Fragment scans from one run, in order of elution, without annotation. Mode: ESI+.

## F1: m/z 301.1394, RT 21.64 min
TALL, >50%: 240.211
MEDIUM, 10-50%: 125.014 / 179.094 / 189.211 / 240.941 / 245.276 / 255.184 / 259.219 / 260.188 / 283.230
SHORT, <10%: 97.079 / 120.938 / 141.065 / 157.112 / 187.170 / 197.075 / 213.203 / 229.066 / 237.109 / 238.046 / 284.276 / 290.163

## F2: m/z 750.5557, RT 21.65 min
TALL, >50%: 663.494 / 732.696 / 733.590
MEDIUM, 10-50%: 477.376 / 562.181 / 662.861 / 664.928 / 665.782 / 668.594 / 687.387 / 688.745 / 689.728 / 690.432 / 692.104 / 703.629 / 704.544 / 714.588 / 715.630 / 716.976 / 731.448 / 745.221
SHORT, <10%: 532.246

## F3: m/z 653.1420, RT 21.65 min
TALL, >50%: 635.545 / 636.593
MEDIUM, 10-50%: 339.061 / 355.217 / 357.074 / 381.220 / 393.350 / 403.280 / 410.336 / 415.072 / 431.268 / 441.173 / 443.358 / 447.281 / 523.579 / 561.427 / 565.205 / 567.878 / 569.413 / 579.331 / 592.859 / 617.080

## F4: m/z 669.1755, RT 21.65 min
TALL, >50%: 90.900 / 149.815 / 153.979 / 168.892 / 171.213 / 180.191 / 228.926 / 327.961 / 399.890 / 504.246

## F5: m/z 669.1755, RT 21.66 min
TALL, >50%: 633.497 / 650.614 / 651.584
MEDIUM, 10-50%: 321.142 / 371.226 / 418.023 / 449.262 / 481.504 / 490.076 / 511.228 / 539.418 / 549.420 / 560.020 / 570.134 / 583.791 / 590.766 / 609.346 / 611.011 / 613.543 / 652.418 / 660.024 / 661.012

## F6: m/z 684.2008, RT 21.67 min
TALL, >50%: 341.017 / 355.069 / 359.028
MEDIUM, 10-50%: 149.045 / 221.084 / 225.043 / 239.095 / 281.051 / 285.009 / 299.061 / 400.984 / 429.088
SHORT, <10%: 147.065 / 207.032 / 223.064 / 266.999 / 475.003

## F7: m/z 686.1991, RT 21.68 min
TALL, >50%: 149.045 / 221.084 / 341.017 / 343.015 / 355.070 / 357.067 / 361.025 / 431.086
MEDIUM, 10-50%: 147.066 / 222.084 / 223.080 / 225.043 / 239.095 / 281.050 / 283.048 / 342.018 / 356.070 / 359.029 / 360.029 / 402.981 / 429.086 / 430.090

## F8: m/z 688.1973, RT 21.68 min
TALL, >50%: 343.015 / 357.067 / 361.026
MEDIUM, 10-50%: 149.044 / 221.084 / 223.080 / 225.042 / 227.040 / 341.016 / 342.017 / 344.015 / 345.012 / 356.070 / 358.068 / 359.036 / 359.061 / 362.026 / 363.024 / 402.979 / 431.084 / 432.085 / 433.082

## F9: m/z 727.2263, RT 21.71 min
TALL, >50%: 568.754 / 639.587 / 669.277 / 698.438 / 708.954 / 709.776 / 710.531
MEDIUM, 10-50%: 235.052 / 451.501 / 541.230 / 571.542 / 591.432 / 599.758 / 625.717 / 637.725 / 642.111 / 642.882 / 663.283 / 667.917 / 691.849 / 699.740 / 718.402

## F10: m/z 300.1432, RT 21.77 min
TALL, >50%: 242.141 / 282.263 / 283.152
MEDIUM, 10-50%: 102.051 / 168.171 / 172.163 / 191.077 / 195.916 / 200.970 / 212.085 / 223.211 / 240.155 / 243.265 / 244.767 / 254.281 / 284.090 / 290.194
SHORT, <10%: 164.815 / 200.226 / 226.170 / 241.101 / 265.277

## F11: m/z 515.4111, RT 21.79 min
TALL, >50%: 329.173
MEDIUM, 10-50%: 142.925 / 347.154

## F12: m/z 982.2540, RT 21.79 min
TALL, >50%: 281.051 / 341.017 / 355.069
MEDIUM, 10-50%: 149.045 / 207.033 / 223.064 / 225.043 / 266.997 / 285.009 / 299.061 / 359.028
SHORT, <10%: 234.902 / 235.738 / 274.838 / 409.688 / 429.088 / 555.132 / 573.535 / 723.494 / 752.169 / 911.556 / 955.063

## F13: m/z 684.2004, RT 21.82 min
TALL, >50%: 341.017 / 355.069 / 359.028
MEDIUM, 10-50%: 147.066 / 149.045 / 221.084 / 225.043 / 239.095 / 281.051 / 285.009 / 299.061 / 400.984 / 429.088
SHORT, <10%: 207.032 / 223.064 / 266.999 / 418.995 / 475.002

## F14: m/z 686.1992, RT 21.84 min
TALL, >50%: 149.045 / 221.084 / 341.017 / 342.018 / 343.015 / 355.070 / 357.067 / 359.028 / 361.026 / 431.087
MEDIUM, 10-50%: 222.084 / 223.079 / 225.043 / 239.095 / 281.051 / 283.048 / 285.009 / 356.070 / 360.029 / 402.982 / 429.088 / 430.087

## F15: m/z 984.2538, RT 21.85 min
TALL, >50%: 354.959 / 356.056 / 357.017 / 370.977 / 444.995
MEDIUM, 10-50%: 266.983 / 269.018 / 281.050 / 283.059 / 298.959 / 340.906 / 341.976 / 342.976 / 371.971 / 373.009 / 428.975 / 430.026 / 431.059 / 446.005 / 447.055 / 519.216 / 520.369

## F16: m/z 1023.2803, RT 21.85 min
TALL, >50%: 963.755 / 1005.286
MEDIUM, 10-50%: 336.771 / 356.975 / 503.011 / 687.679 / 700.942 / 754.586 / 832.620 / 862.976 / 878.633 / 887.665 / 919.943 / 927.597 / 938.337 / 951.731 / 961.933 / 964.916 / 979.736 / 987.571 / 1006.021 / 1006.647

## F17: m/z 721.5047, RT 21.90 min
TALL, >50%: 661.358 / 703.601
MEDIUM, 10-50%: 415.369 / 561.323 / 585.116 / 633.384 / 636.235 / 637.039 / 647.384 / 662.341 / 663.479 / 665.349 / 685.638 / 686.616 / 694.452 / 702.673 / 704.630
SHORT, <10%: 255.301 / 371.135 / 517.279 / 547.551 / 591.362

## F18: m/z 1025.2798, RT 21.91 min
TALL, >50%: 940.144 / 1007.646
MEDIUM, 10-50%: 279.206 / 341.255 / 439.274 / 611.360 / 677.603 / 683.378 / 691.428 / 693.348 / 705.538 / 710.673 / 895.753 / 910.627 / 951.012 / 963.869 / 964.840 / 965.745 / 967.507 / 989.682 / 1006.612 / 1008.328

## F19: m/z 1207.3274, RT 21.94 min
TALL, >50%: 355.046 / 400.910 / 428.930 / 431.053 / 460.876 / 565.039 / 637.035 / 925.900 / 979.801 / 1088.493 / 1144.894 / 1161.808 / 1170.005 / 1173.191
MEDIUM, 10-50%: 411.215 / 650.464 / 652.755 / 1049.701 / 1131.891 / 1148.803 / 1165.349 / 1171.517

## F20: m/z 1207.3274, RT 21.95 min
TALL, >50%: 354.920 / 356.108 / 400.907 / 429.962 / 504.012 / 1170.472
MEDIUM, 10-50%: 340.965 / 428.100 / 428.961 / 446.121 / 483.506 / 503.106 / 563.009 / 646.647 / 727.040 / 844.763 / 864.846 / 908.024 / 1095.290 / 1148.764 / 1171.880 / 1189.021

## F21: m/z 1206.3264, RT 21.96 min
TALL, >50%: 429.034 / 1148.389 / 1171.037
MEDIUM, 10-50%: 344.872 / 349.098 / 354.957 / 370.944 / 501.303 / 549.033 / 562.979 / 628.776 / 652.951 / 710.976 / 893.707 / 1005.458 / 1033.942 / 1071.910 / 1072.616 / 1121.077 / 1124.128 / 1162.729 / 1188.903

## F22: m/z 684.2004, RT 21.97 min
TALL, >50%: 341.017 / 355.070 / 359.028
MEDIUM, 10-50%: 149.045 / 221.084 / 225.043 / 239.095 / 281.051 / 285.010 / 299.061 / 400.984 / 429.088
SHORT, <10%: 147.065 / 207.032 / 223.064 / 266.999 / 418.994 / 475.003

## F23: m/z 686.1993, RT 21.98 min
TALL, >50%: 221.084 / 341.017 / 342.018 / 343.015 / 355.069 / 357.067 / 359.028 / 361.026 / 431.086
MEDIUM, 10-50%: 147.065 / 149.045 / 222.085 / 223.081 / 225.043 / 239.094 / 281.051 / 285.010 / 356.071 / 360.029 / 402.982 / 429.088 / 430.089

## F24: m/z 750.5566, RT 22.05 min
TALL, >50%: 663.541 / 665.020 / 690.505 / 732.631
MEDIUM, 10-50%: 561.423 / 563.411 / 607.396 / 627.675 / 652.713 / 662.909 / 666.080 / 687.502 / 689.339 / 691.731 / 692.622 / 707.620 / 714.453 / 715.583 / 722.601 / 731.567 / 733.639 / 741.626

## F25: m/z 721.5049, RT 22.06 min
TALL, >50%: 661.371 / 703.015 / 703.622 / 704.411
MEDIUM, 10-50%: 465.181 / 517.289 / 543.424 / 591.343 / 633.358 / 636.221 / 643.604 / 645.513 / 647.424 / 658.010 / 660.709 / 662.177 / 663.363 / 665.489 / 675.473 / 685.572 / 689.578 / 694.409

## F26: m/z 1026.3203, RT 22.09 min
TALL, >50%: 428.976 / 503.101 / 962.939 / 1007.774 / 1008.693
MEDIUM, 10-50%: 281.077 / 299.172 / 341.011 / 355.056 / 651.402 / 841.427 / 924.712 / 941.338 / 961.612 / 963.884 / 965.819 / 967.695 / 968.717 / 982.632 / 991.269 / 996.225 / 1000.069

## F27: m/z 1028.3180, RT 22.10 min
TALL, >50%: 429.062 / 430.108 / 430.990 / 965.216 / 967.998 / 1010.824
MEDIUM, 10-50%: 281.027 / 354.975 / 446.317 / 503.088 / 504.028 / 505.040 / 726.050 / 727.379 / 953.736 / 966.880 / 968.767 / 982.791 / 984.822 / 998.535 / 1009.754 / 1011.526

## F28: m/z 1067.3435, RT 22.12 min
TALL, >50%: 982.322 / 1048.955 / 1049.727
MEDIUM, 10-50%: 642.618 / 719.496 / 733.548 / 769.612 / 811.906 / 825.961 / 921.888 / 930.580 / 951.497 / 961.407 / 979.185 / 979.990 / 1004.369 / 1007.096 / 1008.031 / 1010.598 / 1023.698 / 1031.924 / 1061.942

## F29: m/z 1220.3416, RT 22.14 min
TALL, >50%: 1186.237
MEDIUM, 10-50%: 354.983 / 429.057 / 430.084 / 503.224 / 504.098 / 1185.527
SHORT, <10%: 281.071 / 281.962 / 341.009 / 342.003 / 356.089 / 371.027 / 1135.929

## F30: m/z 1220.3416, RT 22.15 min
TALL, >50%: 1185.013
MEDIUM, 10-50%: 281.018 / 325.000 / 340.953 / 354.982 / 429.040 / 444.908 / 503.083
SHORT, <10%: 266.974 / 358.921 / 371.090 / 519.225 / 1183.225 / 1183.918

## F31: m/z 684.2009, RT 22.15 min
TALL, >50%: 341.017 / 355.070 / 359.028
MEDIUM, 10-50%: 147.065 / 149.045 / 207.032 / 221.084 / 225.043 / 239.095 / 266.999 / 281.051 / 285.010 / 299.062 / 400.984 / 429.088
SHORT, <10%: 223.064 / 418.995 / 475.003

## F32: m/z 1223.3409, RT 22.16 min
TALL, >50%: 1187.924
MEDIUM, 10-50%: 341.045 / 341.978 / 355.051 / 356.026 / 429.070 / 429.889 / 430.983 / 503.959 / 505.183 / 1186.599
SHORT, <10%: 268.000 / 281.026 / 283.188 / 284.989 / 327.012 / 445.046 / 445.874 / 652.884 / 1165.255 / 1172.008 / 1188.619

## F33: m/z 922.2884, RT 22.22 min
TALL, >50%: 355.069
MEDIUM, 10-50%: 149.045 / 223.063 / 225.043 / 266.999 / 281.051 / 285.009 / 299.061 / 341.017 / 359.029 / 429.088
SHORT, <10%: 147.065 / 207.031 / 371.099 / 415.036

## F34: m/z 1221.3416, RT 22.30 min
TALL, >50%: 1187.197
MEDIUM, 10-50%: 283.272 / 327.105 / 355.040 / 371.108 / 430.177 / 431.189 / 503.970 / 651.091 / 652.167 / 660.616 / 816.149
SHORT, <10%: 285.953 / 301.338 / 343.103 / 360.007 / 369.803 / 445.369 / 855.769 / 1160.139 / 1171.305

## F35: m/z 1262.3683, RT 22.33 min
TALL, >50%: 922.714 / 981.709 / 1083.886 / 1244.875
MEDIUM, 10-50%: 928.472 / 956.978 / 962.962 / 1105.732 / 1121.191 / 1133.804 / 1167.065 / 1230.762
SHORT, <10%: 636.228

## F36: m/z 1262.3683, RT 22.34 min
TALL, >50%: 1141.931 / 1202.796 / 1203.722 / 1238.719
MEDIUM, 10-50%: 279.026 / 777.198 / 802.642 / 873.835 / 972.507 / 1201.641 / 1226.487 / 1228.670 / 1231.998

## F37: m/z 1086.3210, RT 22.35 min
TALL, >50%: 354.954 / 429.030 / 502.962 / 1036.974
MEDIUM, 10-50%: 280.957 / 340.939 / 371.101 / 445.067 / 576.957 / 1035.494 / 1051.170
SHORT, <10%: 266.938 / 299.080 / 324.886 / 358.901 / 519.135 / 798.921 / 814.929 / 1011.738 / 1012.721 / 1025.873 / 1068.951

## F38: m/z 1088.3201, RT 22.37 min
TALL, >50%: 1039.088
MEDIUM, 10-50%: 281.085 / 284.952 / 355.103 / 356.004 / 357.096 / 429.035 / 430.007 / 431.096 / 503.154 / 504.161 / 505.125 / 928.850 / 1037.914 / 1052.193 / 1053.333
SHORT, <10%: 445.038 / 773.740 / 816.146 / 1023.006 / 1028.475 / 1070.834

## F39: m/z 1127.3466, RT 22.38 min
TALL, >50%: 1068.943 / 1109.864 / 1110.827
MEDIUM, 10-50%: 295.147 / 517.574 / 797.452 / 821.853 / 872.734 / 896.063 / 898.116 / 926.871 / 929.619 / 1043.121 / 1054.849 / 1066.068 / 1067.921 / 1070.324 / 1076.337 / 1083.792 / 1085.079 / 1100.539 / 1120.222

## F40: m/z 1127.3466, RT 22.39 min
TALL, >50%: 1042.703 / 1108.987 / 1109.812
MEDIUM, 10-50%: 757.631 / 793.639 / 824.757 / 828.670 / 839.956 / 967.143 / 995.776 / 997.521 / 1039.043 / 1041.809 / 1053.007 / 1064.696 / 1067.003 / 1067.878 / 1069.156 / 1070.112 / 1090.354 / 1091.891 / 1111.009

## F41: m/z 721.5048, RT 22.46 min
TALL, >50%: 661.433 / 703.579 / 704.618
MEDIUM, 10-50%: 589.435 / 591.435 / 633.412 / 636.318 / 662.419 / 663.441 / 665.351 / 675.719 / 685.567 / 686.943 / 694.712 / 702.828
SHORT, <10%: 373.257 / 423.311 / 489.277 / 501.313 / 637.078 / 647.578 / 659.745

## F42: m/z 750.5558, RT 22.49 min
TALL, >50%: 663.457 / 690.756 / 732.605
MEDIUM, 10-50%: 544.372 / 607.275 / 614.229 / 652.711 / 664.993 / 665.983 / 672.635 / 686.821 / 687.614 / 689.636 / 691.485 / 692.464 / 693.365 / 706.923 / 714.717 / 715.694 / 723.514 / 731.691 / 733.554

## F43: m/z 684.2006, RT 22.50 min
TALL, >50%: 341.017 / 355.069 / 359.028
MEDIUM, 10-50%: 149.045 / 207.032 / 221.084 / 225.043 / 239.095 / 281.051 / 285.009 / 299.061 / 400.984 / 429.088
SHORT, <10%: 147.065 / 223.063 / 266.999 / 418.994 / 475.002 / 569.401

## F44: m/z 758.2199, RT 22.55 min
TALL, >50%: 149.045 / 281.051 / 299.061 / 341.018 / 415.037
MEDIUM, 10-50%: 147.066 / 221.084 / 225.043 / 239.095 / 285.010 / 326.966 / 344.976 / 355.070 / 359.028 / 429.088
SHORT, <10%: 167.055 / 207.032 / 266.999 / 400.984 / 475.003 / 503.107

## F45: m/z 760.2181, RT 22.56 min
TALL, >50%: 149.045 / 221.084 / 281.051 / 299.061 / 341.017
MEDIUM, 10-50%: 147.065 / 225.043 / 282.051 / 283.048 / 300.062 / 301.059 / 342.018 / 343.015 / 355.070 / 356.070 / 357.067 / 359.028 / 360.029 / 361.025 / 415.036 / 416.037 / 417.034

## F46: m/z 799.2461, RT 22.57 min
TALL, >50%: 547.277 / 781.558
MEDIUM, 10-50%: 294.993 / 667.494 / 697.552 / 711.655 / 713.516 / 714.370 / 737.764 / 739.733 / 740.706 / 741.559 / 762.985 / 765.544 / 766.630 / 780.623
SHORT, <10%: 309.108 / 563.347 / 565.215 / 699.652 / 764.080 / 782.352

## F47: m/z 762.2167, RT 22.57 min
TALL, >50%: 149.045 / 221.084 / 281.051 / 282.052 / 283.048 / 301.059 / 343.015 / 361.026 / 417.035
MEDIUM, 10-50%: 147.066 / 151.042 / 223.081 / 225.043 / 284.049 / 299.062 / 300.062 / 341.017 / 342.018 / 344.016 / 357.068 / 418.035 / 419.032

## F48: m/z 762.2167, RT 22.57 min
TALL, >50%: 281.041 / 282.068 / 283.042 / 431.052 / 505.083 / 506.063 / 507.050
MEDIUM, 10-50%: 284.023 / 285.031 / 298.952 / 300.092 / 301.067 / 342.993 / 356.081 / 357.059 / 417.015 / 429.053 / 430.076 / 432.053 / 433.041 / 503.097 / 504.100

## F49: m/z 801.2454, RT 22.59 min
TALL, >50%: 695.579 / 713.704 / 741.614 / 781.193 / 782.783 / 783.706
MEDIUM, 10-50%: 281.084 / 296.347 / 352.180 / 519.348 / 548.175 / 631.487 / 655.700 / 668.490 / 669.724 / 683.710 / 711.699 / 740.729 / 755.627 / 756.903 / 772.856
SHORT, <10%: 643.058

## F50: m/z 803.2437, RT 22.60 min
TALL, >50%: 784.902 / 785.801
MEDIUM, 10-50%: 184.168 / 413.392 / 454.336 / 467.445 / 550.114 / 667.383 / 682.671 / 714.862 / 725.544 / 739.059 / 740.220 / 741.668 / 742.777 / 743.686 / 744.657 / 745.473 / 757.655 / 767.121 / 773.868 / 793.486

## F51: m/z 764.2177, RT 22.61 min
TALL, >50%: 282.988 / 283.984 / 506.044 / 507.022 / 507.997
MEDIUM, 10-50%: 280.952 / 281.969 / 284.958 / 300.972 / 302.014 / 342.961 / 344.938 / 357.004 / 358.013 / 358.991 / 431.020 / 431.995 / 432.970 / 433.967 / 434.996 / 505.033 / 508.987

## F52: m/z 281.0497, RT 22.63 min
TALL, >50%: 263.045 / 267.075
MEDIUM, 10-50%: 73.100 / 105.004 / 122.906 / 150.007 / 206.199 / 207.068 / 221.117 / 235.115 / 245.130 / 252.959 / 264.129 / 265.047 / 269.024
SHORT, <10%: 109.001 / 166.966 / 169.207 / 183.157 / 211.135 / 223.083 / 225.129

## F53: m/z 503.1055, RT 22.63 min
TALL, >50%: 149.045 / 281.051 / 299.061 / 415.036
MEDIUM, 10-50%: 147.065 / 167.055 / 221.084 / 326.965 / 341.017 / 344.976 / 359.028
SHORT, <10%: 239.095

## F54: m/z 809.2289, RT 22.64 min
TALL, >50%: 790.585 / 791.657
MEDIUM, 10-50%: 305.346 / 491.357 / 509.483 / 554.704 / 604.450 / 613.899 / 621.461 / 631.570 / 637.576 / 721.535 / 723.383 / 724.514 / 747.902 / 748.737 / 749.696 / 750.622 / 763.408 / 765.877 / 773.665 / 774.577

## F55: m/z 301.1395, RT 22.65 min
TALL, >50%: 240.206
MEDIUM, 10-50%: 97.049 / 137.178 / 179.077 / 240.910 / 241.855 / 245.115 / 272.066 / 283.017 / 284.241
SHORT, <10%: 106.056 / 144.029 / 151.052 / 168.012 / 203.105 / 208.963 / 213.028 / 257.019 / 258.105 / 269.312 / 271.102 / 272.992

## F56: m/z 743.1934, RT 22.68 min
TALL, >50%: 473.336 / 725.604
MEDIUM, 10-50%: 461.342 / 479.426 / 489.365 / 491.290 / 507.427 / 683.543 / 685.640 / 701.590 / 707.511 / 708.568 / 713.586 / 724.572
SHORT, <10%: 237.018 / 580.494 / 655.697 / 657.962 / 681.748 / 682.674 / 715.920 / 726.729

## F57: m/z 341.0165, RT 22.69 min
TALL, >50%: 325.015
MEDIUM, 10-50%: 326.009
SHORT, <10%: 323.215 / 326.995

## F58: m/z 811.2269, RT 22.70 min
TALL, >50%: 792.549 / 793.581
MEDIUM, 10-50%: 671.394 / 723.502 / 725.869 / 726.571 / 751.598 / 765.648 / 794.529
SHORT, <10%: 238.246 / 413.096 / 520.935 / 551.515 / 557.629 / 673.563 / 721.698 / 739.406 / 753.593 / 763.649 / 766.527 / 781.122 / 802.655

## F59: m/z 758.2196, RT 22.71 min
TALL, >50%: 149.045 / 221.084 / 281.051 / 299.061 / 341.017 / 415.036
MEDIUM, 10-50%: 147.065 / 207.032 / 225.043 / 239.095 / 285.009 / 326.965 / 344.976 / 355.069 / 359.028 / 429.088
SHORT, <10%: 167.055 / 266.998 / 400.984 / 475.003 / 503.108

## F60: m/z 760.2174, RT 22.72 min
TALL, >50%: 149.045 / 221.084 / 281.051 / 283.048 / 299.062
MEDIUM, 10-50%: 147.065 / 225.043 / 239.095 / 282.051 / 300.062 / 301.059 / 341.017 / 342.017 / 343.015 / 355.069 / 357.067 / 359.028 / 360.028 / 361.026 / 415.036 / 416.037 / 417.035

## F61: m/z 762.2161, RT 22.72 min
TALL, >50%: 149.045 / 221.084 / 281.051 / 283.048 / 301.059 / 343.015 / 357.067 / 361.025 / 417.035
MEDIUM, 10-50%: 147.065 / 151.041 / 222.084 / 223.081 / 225.042 / 282.051 / 299.061 / 300.061 / 341.017 / 342.015 / 344.016 / 418.034 / 419.031

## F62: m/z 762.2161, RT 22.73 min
TALL, >50%: 280.973 / 282.002 / 282.950 / 431.068 / 505.012 / 506.065 / 507.016
MEDIUM, 10-50%: 284.041 / 284.978 / 298.995 / 300.951 / 343.067 / 344.907 / 357.013 / 417.009 / 428.997 / 429.998 / 431.990 / 432.976 / 503.079 / 504.168 / 744.965

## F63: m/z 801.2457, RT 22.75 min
TALL, >50%: 268.997 / 549.566 / 701.367 / 782.876 / 783.798
MEDIUM, 10-50%: 369.374 / 490.520 / 548.184 / 595.548 / 658.347 / 670.875 / 712.900 / 713.780 / 726.683 / 736.786 / 740.726 / 741.641 / 742.607 / 764.717 / 765.830 / 785.691 / 791.711

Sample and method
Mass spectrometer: LTQ Velos ETD
Run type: blank
Method: LC-MS/MS lipidomics positive mode
Project: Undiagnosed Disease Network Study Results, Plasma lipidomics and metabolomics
